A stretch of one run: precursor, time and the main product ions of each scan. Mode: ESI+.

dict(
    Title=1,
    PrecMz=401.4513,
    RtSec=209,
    peaks=[(133.0647, 100), (145.0617, 47), (163.0577, 14), (177.0434, 62), (189.0448, 35), (195.0717, 35), (207.0748, 44), (239.1072, 22), (251.1457, 53), (295.0956, 35), (313.1270, 52), (328.9354, 10), (357.1648, 53), (382.1122, 35), (383.0262, 49), (383.1893, 19), (384.0334, 34), (392.0920, 10)]
)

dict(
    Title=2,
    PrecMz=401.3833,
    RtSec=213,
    peaks=[(133.0707, 100), (145.0759, 61), (163.1145, 11), (177.0268, 43), (189.0216, 29), (195.0564, 25), (207.0560, 43), (215.0610, 29), (239.1685, 18), (251.1086, 28), (295.1049, 36), (313.1119, 39), (339.0853, 11), (357.1681, 62), (358.0374, 11), (382.1307, 49), (383.2124, 24), (384.0941, 20)]
)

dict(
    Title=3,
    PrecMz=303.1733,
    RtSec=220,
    peaks=[(156.0736, 6), (160.9668, 10), (240.0512, 5), (241.1022, 5), (249.9775, 5), (254.8979, 4), (256.0213, 12), (257.0237, 19), (259.1633, 5), (260.9750, 6), (266.8151, 5), (267.1045, 5), (273.0872, 6), (275.2335, 16), (283.0581, 100), (284.0479, 26), (285.1119, 45), (294.1809, 7)]
)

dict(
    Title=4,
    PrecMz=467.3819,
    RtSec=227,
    peaks=[(237.0267, 17), (252.0093, 26), (317.1055, 15), (319.0530, 14), (332.0334, 27), (349.9273, 18), (379.1501, 33), (379.3227, 14), (421.2394, 14), (422.0007, 14), (423.1803, 100), (424.1320, 21), (425.2908, 18), (447.0275, 27), (448.0717, 61), (448.2529, 26), (449.0633, 42), (451.0810, 22)]
)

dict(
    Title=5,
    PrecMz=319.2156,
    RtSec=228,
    peaks=[(181.0177, 20), (198.0319, 10), (201.0973, 15), (224.1156, 10), (239.0190, 10), (256.2037, 10), (257.0670, 16), (257.9853, 8), (258.2374, 10), (272.0709, 9), (275.1349, 10), (283.1154, 10), (289.1462, 8), (290.0527, 20), (299.1630, 20), (301.1182, 100), (302.1473, 18), (309.0367, 9)]
)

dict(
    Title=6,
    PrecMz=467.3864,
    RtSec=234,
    peaks=[(192.9593, 11), (199.1063, 47), (275.0224, 39), (300.1485, 14), (318.2093, 11), (335.1786, 12), (379.0983, 25), (380.8966, 13), (405.2432, 21), (423.1748, 100), (424.1196, 44), (430.8039, 35), (435.8033, 15), (444.9009, 18), (447.8448, 35), (448.3027, 17), (449.1837, 23), (451.0411, 28)]
)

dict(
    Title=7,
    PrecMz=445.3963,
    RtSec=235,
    peaks=[(133.0723, 100), (145.0569, 69), (171.0672, 17), (177.0366, 52), (189.0446, 32), (195.0869, 42), (207.0743, 23), (215.0889, 40), (221.0705, 14), (239.0738, 38), (251.0963, 68), (295.0978, 25), (313.1476, 18), (339.0888, 35), (357.1897, 94), (383.2064, 16), (401.1514, 73), (427.1722, 17)]
)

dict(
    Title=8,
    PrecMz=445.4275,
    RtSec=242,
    peaks=[(133.0677, 90), (145.0621, 59), (177.0573, 100), (189.0327, 55), (195.0870, 44), (207.0966, 26), (215.0202, 31), (221.0325, 17), (233.0991, 17), (239.1298, 66), (251.0979, 55), (295.0918, 63), (339.2063, 33), (357.1456, 57), (383.1667, 15), (401.1661, 65), (427.2294, 23), (429.1239, 38)]
)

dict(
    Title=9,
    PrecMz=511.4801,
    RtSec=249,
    peaks=[(219.9911, 7), (319.1326, 26), (332.1155, 17), (360.3174, 22), (361.1502, 11), (367.1901, 21), (379.1182, 13), (379.9280, 7), (406.0804, 27), (423.4594, 15), (449.1328, 32), (450.1478, 13), (465.4286, 19), (467.1482, 100), (468.1818, 15), (476.8347, 11), (491.9955, 9), (493.1584, 32)]
)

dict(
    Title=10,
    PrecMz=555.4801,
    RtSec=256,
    peaks=[(308.9916, 8), (333.0539, 8), (361.1465, 7), (379.1158, 6), (396.7717, 9), (405.0942, 12), (423.1575, 20), (424.4629, 7), (449.0761, 6), (449.2863, 19), (467.0860, 22), (468.1850, 8), (493.1058, 12), (511.2028, 100), (512.1953, 15), (536.2651, 12), (537.2675, 27), (538.1232, 6)]
)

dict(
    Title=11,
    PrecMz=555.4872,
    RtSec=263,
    peaks=[(305.2271, 19), (343.0869, 23), (369.0843, 15), (384.0219, 12), (433.3668, 18), (451.8073, 17), (467.2103, 14), (493.2143, 47), (496.0223, 22), (511.2072, 100), (512.2301, 20), (513.1453, 28), (521.0842, 21), (535.9540, 27), (536.2729, 15), (536.8274, 24), (538.9607, 17), (539.3041, 13)]
)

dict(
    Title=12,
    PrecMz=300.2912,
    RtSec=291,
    peaks=[(123.1261, 13), (137.0763, 7), (166.1183, 7), (167.0461, 12), (179.9435, 14), (184.0682, 100), (195.1354, 9), (199.1153, 10), (216.1929, 14), (217.0521, 45), (218.0969, 14), (224.1933, 30), (231.1628, 19), (240.1358, 29), (241.0855, 12), (258.0762, 9), (263.0948, 12), (282.1412, 25)]
)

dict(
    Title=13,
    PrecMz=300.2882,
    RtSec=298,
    peaks=[(123.1154, 18), (184.1107, 100), (199.0452, 9), (217.1013, 15), (224.1955, 30), (231.0685, 8), (239.0143, 16), (240.1501, 19), (241.0514, 10), (245.0357, 9), (258.0848, 21), (259.0873, 8), (263.1212, 30), (271.1185, 8), (280.0547, 33), (281.1271, 24), (282.1611, 25), (283.0046, 8)]
)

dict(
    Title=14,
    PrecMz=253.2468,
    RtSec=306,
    peaks=[(125.0741, 2), (137.0498, 26), (138.1028, 1), (150.0254, 12), (151.0519, 2), (163.0160, 2), (165.0863, 8), (168.0532, 15), (169.0825, 1), (175.0963, 1), (179.0631, 3), (180.1062, 24), (181.0745, 51), (193.0783, 9), (223.0770, 100), (233.1160, 4), (233.8656, 1), (235.0621, 3)]
)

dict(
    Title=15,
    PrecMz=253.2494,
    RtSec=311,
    peaks=[(137.0597, 83), (150.1247, 19), (168.0985, 16), (177.0831, 13), (179.0749, 47), (180.1475, 20), (181.0887, 48), (189.0942, 31), (190.9903, 13), (193.1106, 43), (205.0524, 11), (207.1004, 25), (209.0435, 12), (217.1031, 26), (220.9718, 12), (223.0567, 100), (233.1465, 30), (235.1196, 76)]
)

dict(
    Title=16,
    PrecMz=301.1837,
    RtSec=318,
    peaks=[(184.1165, 18), (185.1739, 19), (195.0218, 17), (217.1147, 19), (228.0245, 19), (239.0658, 96), (240.0819, 20), (241.0604, 54), (242.0841, 21), (243.1021, 17), (255.0655, 20), (257.1243, 26), (257.9323, 21), (259.0664, 100), (271.1235, 21), (281.0753, 70), (282.0966, 29), (283.1284, 82)]
)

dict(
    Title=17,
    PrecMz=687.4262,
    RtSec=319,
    peaks=[(355.1068, 28), (393.1165, 15), (403.0875, 17), (405.1205, 15), (518.0221, 16), (581.1429, 21), (600.2294, 19), (623.0482, 27), (623.9904, 15), (625.1531, 22), (643.2840, 64), (644.1807, 16), (650.0869, 29), (668.2227, 100), (669.0201, 19), (669.2469, 23), (670.1340, 44), (685.3278, 44)]
)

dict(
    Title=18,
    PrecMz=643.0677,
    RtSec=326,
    peaks=[(311.1152, 5), (325.0383, 3), (353.0723, 5), (373.0570, 4), (488.0975, 32), (489.1369, 11), (490.0509, 5), (504.1920, 5), (528.3384, 4), (580.1423, 3), (580.9878, 3), (599.2266, 12), (600.0526, 3), (623.1378, 100), (624.1838, 50), (625.2403, 22), (626.1592, 7), (641.3640, 4)]
)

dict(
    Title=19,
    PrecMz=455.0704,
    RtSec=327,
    peaks=[(273.1284, 4), (313.0256, 5), (337.1349, 9), (338.1092, 4), (353.1524, 3), (355.0822, 100), (356.1265, 17), (363.1448, 11), (393.1730, 3), (395.1053, 5), (418.1763, 3), (419.1156, 4), (420.1070, 3), (435.1350, 10), (436.1419, 9), (437.1143, 34), (438.1319, 10), (439.2111, 4)]
)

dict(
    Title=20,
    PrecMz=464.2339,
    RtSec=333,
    peaks=[(302.0612, 13), (303.0948, 2), (344.1263, 5), (345.0589, 2), (374.0949, 100), (375.0479, 20), (376.0520, 3), (386.1648, 5), (391.1162, 1), (404.1746, 6), (429.1208, 4), (432.5228, 2), (435.1685, 2), (442.3687, 2), (445.1583, 9), (446.1403, 61), (447.1471, 17), (448.1480, 4)]
)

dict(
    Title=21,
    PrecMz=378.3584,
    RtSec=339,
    peaks=[(123.0286, 7), (192.0212, 3), (220.0375, 100), (221.0653, 12), (341.7989, 2), (342.1164, 11), (343.0790, 3), (359.0531, 1), (360.0616, 13), (361.0637, 6), (362.1478, 1)]
)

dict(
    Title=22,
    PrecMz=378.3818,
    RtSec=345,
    peaks=[(123.0588, 7), (141.0996, 4), (192.0577, 3), (220.0304, 100), (221.0519, 12), (291.2044, 3), (301.1138, 3), (317.1277, 4), (319.1246, 11), (333.1223, 3), (335.1837, 8), (337.1469, 5), (342.0586, 20), (343.1045, 7), (351.1473, 3), (359.1049, 8), (360.0925, 32), (361.0891, 20)]
)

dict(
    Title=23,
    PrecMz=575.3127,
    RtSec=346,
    peaks=[(283.1467, 3), (297.0472, 4), (299.0746, 100), (300.0498, 21), (301.0746, 28), (344.3661, 2), (345.2280, 7), (373.1469, 8), (518.3432, 2), (521.5123, 5), (529.9723, 2), (544.1604, 3), (556.1510, 5), (556.5272, 2), (557.1625, 4), (557.5566, 2), (558.0587, 9), (559.1915, 4)]
)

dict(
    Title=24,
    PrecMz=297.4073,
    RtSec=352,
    peaks=[(179.9905, 3), (181.0432, 13), (182.0928, 5), (209.1372, 2), (224.0566, 3), (225.9186, 3), (227.0848, 3), (237.2243, 2), (242.8836, 2), (243.1198, 2), (249.0952, 3), (251.1367, 2), (253.0892, 2), (269.0477, 2), (272.7163, 2), (277.0900, 1), (279.1222, 100), (280.1145, 10)]
)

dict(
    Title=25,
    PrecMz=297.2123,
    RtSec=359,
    peaks=[(125.0744, 8), (153.0120, 10), (179.0121, 7), (181.0651, 8), (193.1855, 9), (237.0051, 16), (239.0858, 11), (240.0993, 9), (243.0418, 8), (249.1271, 7), (253.0704, 17), (255.0935, 8), (261.0266, 8), (267.9104, 9), (277.1121, 47), (278.0674, 7), (279.0993, 100), (280.1176, 18)]
)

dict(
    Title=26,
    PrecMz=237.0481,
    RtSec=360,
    peaks=[(131.1348, 4), (159.0470, 9), (162.9756, 5), (165.0834, 4), (175.0567, 12), (176.0818, 4), (177.0903, 11), (180.1231, 6), (189.0374, 10), (191.0974, 70), (193.0919, 24), (205.0093, 5), (207.0634, 15), (208.0551, 100), (217.0673, 63), (218.0595, 13), (219.1487, 41), (226.0534, 8)]
)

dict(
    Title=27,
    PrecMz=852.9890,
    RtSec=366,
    peaks=[(380.2745, 2), (398.3040, 17), (399.3246, 5), (423.2132, 7), (450.2758, 1), (451.1588, 10), (452.1494, 2), (453.1411, 3), (560.3264, 3), (561.3802, 1), (562.4079, 1), (706.4137, 100), (707.3796, 41), (708.3776, 8), (708.6013, 1), (788.3538, 1)]
)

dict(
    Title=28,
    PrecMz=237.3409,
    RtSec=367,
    peaks=[(123.0391, 19), (159.0426, 17), (173.0843, 12), (176.0253, 25), (181.1624, 37), (189.1119, 35), (191.1107, 92), (193.0634, 18), (194.1464, 16), (194.9471, 14), (204.9013, 24), (206.9593, 12), (208.0629, 100), (216.9642, 28), (217.2214, 25), (219.0969, 80), (220.0220, 13), (226.1275, 44)]
)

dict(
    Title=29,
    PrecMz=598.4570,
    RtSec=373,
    peaks=[(296.0282, 14), (327.0498, 29), (328.0263, 15), (358.0755, 10), (424.1107, 29), (425.1188, 5), (442.0757, 30), (465.1221, 100), (466.1175, 24), (482.2366, 7), (483.0252, 65), (483.4733, 9), (483.7794, 6), (484.0576, 14), (520.0604, 6), (563.1129, 12), (580.0516, 32), (581.0070, 15)]
)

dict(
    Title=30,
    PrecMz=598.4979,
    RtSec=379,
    peaks=[(296.0259, 11), (327.0515, 22), (328.0563, 14), (344.0867, 6), (424.1624, 16), (442.0588, 38), (464.3429, 6), (465.1234, 100), (466.0857, 30), (483.0441, 81), (483.6840, 12), (484.0095, 14), (549.8704, 7), (563.0052, 8), (579.0887, 6), (579.7406, 8), (580.0386, 25), (581.0514, 12)]
)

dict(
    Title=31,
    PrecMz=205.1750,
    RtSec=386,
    peaks=[(151.2390, 45), (185.1464, 100), (186.9902, 64), (191.3842, 31)]
)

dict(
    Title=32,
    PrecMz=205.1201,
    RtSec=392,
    peaks=[(119.0525, 100), (121.1450, 49), (135.1388, 80), (158.0519, 33), (175.0529, 57), (177.2084, 98), (183.1424, 24), (185.1099, 14)]
)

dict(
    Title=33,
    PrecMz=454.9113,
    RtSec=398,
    peaks=[(267.1167, 6), (285.1028, 100), (286.0682, 16), (287.1589, 5), (313.0551, 6), (339.0377, 5), (355.0309, 7), (356.0753, 7), (357.1221, 34), (358.1736, 5), (377.2134, 5), (379.1193, 8), (395.0815, 18), (409.1406, 5), (435.1446, 16), (436.2108, 12), (437.1361, 17), (438.1461, 6)]
)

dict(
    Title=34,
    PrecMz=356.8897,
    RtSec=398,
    peaks=[(201.0981, 16), (203.1257, 6), (209.0793, 9), (227.1294, 28), (245.1540, 53), (258.0791, 20), (259.1243, 6), (293.1611, 4), (295.1231, 4), (297.0842, 7), (299.1268, 5), (309.1961, 5), (311.1581, 16), (315.1989, 5), (319.1058, 23), (337.1107, 100), (338.0886, 18), (339.0991, 20)]
)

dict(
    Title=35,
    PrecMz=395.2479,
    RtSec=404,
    peaks=[(241.1018, 9), (243.1123, 15), (271.0645, 9), (291.1804, 14), (317.1724, 9), (319.1520, 14), (331.1685, 22), (333.2127, 13), (335.1843, 15), (337.1120, 26), (349.1535, 29), (351.1608, 11), (353.1566, 11), (359.1950, 25), (375.1817, 15), (376.1823, 9), (377.1753, 100), (378.0848, 22)]
)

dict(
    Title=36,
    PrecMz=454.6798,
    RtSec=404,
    peaks=[(180.0788, 4), (267.0473, 8), (285.1011, 100), (286.1010, 19), (295.0167, 6), (339.0806, 6), (353.0811, 8), (355.1188, 6), (356.0901, 9), (373.1321, 5), (377.1659, 9), (381.1073, 5), (395.1417, 17), (396.2398, 8), (418.1723, 5), (435.1368, 23), (436.0923, 4), (437.1271, 25)]
)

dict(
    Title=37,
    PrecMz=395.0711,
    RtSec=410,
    peaks=[(255.1223, 23), (293.1094, 57), (295.0954, 19), (297.1151, 18), (307.1096, 18), (317.0750, 17), (321.1092, 19), (333.1080, 28), (335.1924, 28), (347.1299, 40), (349.2037, 40), (351.1359, 23), (365.0590, 100), (366.0533, 16), (375.1381, 87), (376.1341, 27), (377.1646, 82), (378.0889, 57)]
)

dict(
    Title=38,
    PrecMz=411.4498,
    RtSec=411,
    peaks=[(187.1107, 9), (223.1088, 9), (251.1443, 9), (267.1256, 14), (287.1430, 13), (297.1287, 14), (333.0984, 15), (347.1747, 21), (348.1394, 14), (351.1150, 14), (365.1717, 27), (366.1794, 14), (367.1926, 9), (375.1946, 40), (376.1617, 9), (392.1138, 19), (393.1178, 100), (394.2023, 20)]
)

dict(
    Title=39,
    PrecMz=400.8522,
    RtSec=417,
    peaks=[(157.0855, 4), (227.1237, 10), (229.1594, 8), (245.1423, 17), (319.1888, 4), (321.1265, 6), (325.1307, 4), (335.1831, 4), (337.1766, 4), (353.2253, 13), (363.1817, 10), (364.1672, 4), (365.1854, 15), (366.2223, 4), (381.1976, 21), (382.1990, 7), (383.1689, 100), (384.2226, 13)]
)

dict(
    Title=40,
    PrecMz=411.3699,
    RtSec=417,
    peaks=[(243.1016, 20), (255.0518, 11), (297.1469, 12), (305.1267, 14), (315.1664, 11), (323.2094, 12), (330.0908, 13), (333.1480, 33), (350.1500, 12), (351.1157, 30), (353.1569, 11), (365.1807, 20), (374.1485, 25), (375.1702, 34), (376.2015, 14), (392.1430, 66), (393.1321, 100), (394.1349, 22)]
)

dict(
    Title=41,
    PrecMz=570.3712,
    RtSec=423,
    peaks=[(183.0878, 16), (255.0710, 67), (265.0795, 87), (336.2080, 10), (354.1306, 100), (355.0994, 21), (364.1650, 100), (365.1568, 28), (382.1673, 96), (383.2105, 23), (400.1354, 10), (406.2361, 20), (436.1677, 19), (492.2385, 37), (510.1503, 48), (510.2797, 13), (552.1890, 52), (553.1250, 15)]
)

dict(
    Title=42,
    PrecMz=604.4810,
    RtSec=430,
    peaks=[(354.1258, 29), (372.1385, 45), (499.1795, 100), (500.1869, 33), (517.1428, 29), (527.1691, 43), (528.1836, 23), (529.1642, 24), (540.1409, 22), (544.1932, 66), (545.1536, 24), (558.1991, 31), (568.2161, 39), (569.1362, 26), (574.1370, 40), (576.1721, 25), (586.1787, 80), (587.1843, 34)]
)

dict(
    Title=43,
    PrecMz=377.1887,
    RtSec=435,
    peaks=[(261.1193, 10), (263.1021, 9), (277.1103, 8), (301.1029, 9), (303.1826, 8), (315.1533, 21), (317.1383, 21), (319.1315, 24), (329.1516, 26), (331.1683, 64), (332.1630, 12), (333.1676, 24), (341.1530, 23), (347.1638, 26), (357.1439, 56), (358.1273, 17), (359.1607, 100), (360.1248, 13)]
)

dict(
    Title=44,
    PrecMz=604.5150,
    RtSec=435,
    peaks=[(233.1030, 27), (354.1096, 34), (372.1156, 41), (499.1538, 77), (500.1597, 32), (517.1176, 30), (527.2230, 28), (528.1498, 22), (529.1195, 22), (544.1713, 59), (545.1757, 26), (558.1443, 33), (568.1385, 43), (569.2006, 50), (574.1670, 33), (576.2034, 27), (586.1665, 100), (587.1069, 31)]
)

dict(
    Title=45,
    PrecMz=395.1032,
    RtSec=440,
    peaks=[(239.1211, 8), (243.1398, 21), (287.1519, 12), (295.1542, 8), (305.1442, 9), (317.1830, 9), (319.1169, 7), (329.1595, 11), (331.1882, 14), (333.1456, 24), (347.1717, 33), (349.1862, 15), (351.2242, 16), (357.1569, 27), (359.1425, 20), (375.1476, 100), (376.1320, 38), (377.1692, 51)]
)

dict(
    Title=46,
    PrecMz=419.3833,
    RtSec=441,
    peaks=[(217.2252, 2), (227.0530, 2), (245.1076, 2), (277.0867, 2), (279.1196, 2), (319.0945, 7), (337.2109, 2), (347.0884, 2), (355.2498, 2), (365.2093, 10), (366.2646, 4), (373.3078, 2), (375.2002, 2), (382.4687, 2), (383.1951, 46), (384.2092, 14), (401.2246, 100), (402.2551, 14)]
)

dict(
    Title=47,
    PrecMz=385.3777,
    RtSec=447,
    peaks=[(149.1252, 3), (199.0998, 3), (203.0829, 4), (213.1139, 5), (215.1338, 4), (221.1297, 3), (231.0785, 5), (255.1456, 5), (267.1935, 4), (309.1774, 3), (321.1827, 6), (337.1744, 10), (338.1965, 3), (339.2083, 8), (349.2128, 24), (350.1974, 5), (367.2239, 100), (368.2406, 17)]
)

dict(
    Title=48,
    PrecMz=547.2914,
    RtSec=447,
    peaks=[(213.1870, 1), (339.1900, 2), (349.1712, 2), (350.2945, 1), (367.2279, 11), (368.2293, 3), (385.2063, 100), (386.2093, 25), (386.9918, 1), (493.2094, 1), (529.2175, 2), (530.2468, 2)]
)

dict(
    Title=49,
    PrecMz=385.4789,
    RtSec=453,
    peaks=[(149.1752, 3), (157.1362, 3), (201.1285, 4), (215.1563, 6), (231.0289, 4), (241.1144, 3), (255.1783, 6), (293.1999, 3), (307.1847, 3), (321.2139, 5), (337.1736, 5), (339.1548, 9), (340.1581, 5), (349.1870, 23), (350.2939, 8), (366.2165, 9), (367.1993, 100), (368.2156, 18)]
)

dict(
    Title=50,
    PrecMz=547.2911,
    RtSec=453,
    peaks=[(291.0409, 1), (339.2685, 1), (349.0558, 1), (350.1094, 1), (367.2175, 11), (368.2527, 2), (385.2220, 100), (385.8379, 1), (386.2465, 18), (461.0249, 1), (465.0706, 2), (501.0374, 2), (511.1338, 2), (528.1122, 2), (529.0286, 1), (530.1528, 3)]
)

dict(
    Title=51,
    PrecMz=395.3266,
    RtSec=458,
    peaks=[(243.1163, 48), (244.0757, 15), (247.2000, 13), (253.1117, 13), (255.0571, 13), (289.1324, 19), (291.1243, 26), (293.1099, 15), (307.1854, 20), (315.1412, 13), (317.0828, 22), (331.2031, 37), (335.1405, 24), (349.1262, 50), (359.1743, 49), (377.1797, 100), (378.1762, 32), (379.1831, 21)]
)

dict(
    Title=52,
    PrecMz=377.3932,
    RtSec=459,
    peaks=[(239.1039, 7), (241.1126, 7), (263.1616, 10), (269.0596, 8), (281.1464, 11), (291.1841, 9), (299.1021, 10), (303.1033, 11), (313.1391, 9), (315.2006, 7), (317.1123, 17), (319.0980, 13), (331.1663, 46), (332.1542, 11), (341.1116, 12), (349.1504, 11), (359.1483, 100), (360.1413, 20)]
)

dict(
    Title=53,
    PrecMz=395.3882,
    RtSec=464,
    peaks=[(223.1220, 21), (225.1163, 21), (237.1189, 19), (243.1544, 52), (263.1638, 27), (289.1478, 32), (291.1055, 46), (293.1703, 29), (307.2034, 30), (317.1674, 33), (331.1799, 45), (333.2218, 19), (335.1476, 40), (337.1200, 34), (349.1916, 45), (359.1597, 50), (377.1469, 100), (378.1451, 30)]
)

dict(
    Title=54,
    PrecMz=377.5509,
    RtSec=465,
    peaks=[(255.1234, 12), (279.1535, 10), (289.1539, 10), (291.1047, 11), (301.0829, 12), (303.1624, 20), (313.1631, 11), (317.1723, 24), (319.1293, 26), (321.1841, 10), (331.1630, 90), (332.1892, 41), (333.1807, 20), (341.2119, 19), (349.1524, 15), (359.1284, 100), (360.1530, 20), (361.1393, 10)]
)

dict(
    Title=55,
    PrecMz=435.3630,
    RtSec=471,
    peaks=[(224.1039, 2), (267.0518, 3), (275.0828, 2), (373.1698, 11), (374.2213, 4), (375.1859, 2), (377.1047, 3), (377.9991, 2), (389.1487, 4), (390.0448, 2), (391.2023, 100), (392.2134, 26), (399.2031, 2), (415.1393, 2), (416.2508, 5), (417.1347, 66), (418.1369, 17), (419.1828, 5)]
)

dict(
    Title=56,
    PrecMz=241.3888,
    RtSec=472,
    peaks=[(109.0313, 5), (142.9998, 6), (157.1009, 45), (171.0992, 92), (173.0569, 7), (181.0540, 17), (183.0854, 12), (185.1047, 63), (193.0676, 7), (194.0365, 8), (195.0541, 11), (197.0940, 55), (199.0687, 13), (208.0823, 11), (211.1198, 17), (213.1073, 67), (220.8800, 11), (223.1375, 100)]
)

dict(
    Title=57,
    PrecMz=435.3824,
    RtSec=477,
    peaks=[(209.0640, 1), (373.2076, 3), (374.1173, 2), (375.1802, 6), (389.1512, 6), (390.2105, 3), (391.1826, 100), (392.1877, 20), (393.1236, 1), (407.1697, 1), (415.1402, 1), (417.1711, 11), (418.1622, 3), (419.1645, 3), (420.0156, 1)]
)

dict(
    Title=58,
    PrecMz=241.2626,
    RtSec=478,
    peaks=[(135.0608, 9), (137.1023, 24), (151.1753, 8), (157.1503, 31), (159.0085, 10), (171.0794, 100), (181.0505, 78), (181.2330, 12), (183.1122, 34), (185.1055, 61), (195.1173, 34), (197.0897, 27), (199.0744, 13), (211.1824, 16), (212.1687, 18), (213.1115, 62), (223.0459, 89), (225.2596, 11)]
)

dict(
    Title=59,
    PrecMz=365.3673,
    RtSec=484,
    peaks=[(225.1344, 13), (237.2352, 13), (241.0387, 10), (243.1660, 15), (265.1047, 12), (277.1530, 15), (279.1373, 61), (290.1843, 13), (291.1901, 11), (305.2255, 21), (307.1196, 9), (319.2664, 21), (323.1613, 9), (329.2214, 10), (337.1956, 9), (346.1630, 18), (347.1830, 100), (348.1578, 13)]
)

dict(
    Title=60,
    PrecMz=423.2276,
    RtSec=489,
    peaks=[(175.1153, 6), (243.1791, 3), (309.0826, 3), (337.0175, 4), (339.0357, 6), (355.1104, 100), (356.1435, 19), (361.1112, 4), (364.0773, 4), (377.2258, 9), (379.1600, 4), (387.2263, 4), (393.1230, 3), (395.1910, 8), (403.1748, 30), (404.1014, 5), (404.2748, 3), (405.1007, 17)]
)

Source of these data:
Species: Fungi
Mass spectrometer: amaZon X
Preparation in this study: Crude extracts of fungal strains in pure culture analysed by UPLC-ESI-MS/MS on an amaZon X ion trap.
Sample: material: crude extract of pure fungal culture; setting: root endosphere isolate; method: UPLC-ESI-MS/MS, amaZon X
Title: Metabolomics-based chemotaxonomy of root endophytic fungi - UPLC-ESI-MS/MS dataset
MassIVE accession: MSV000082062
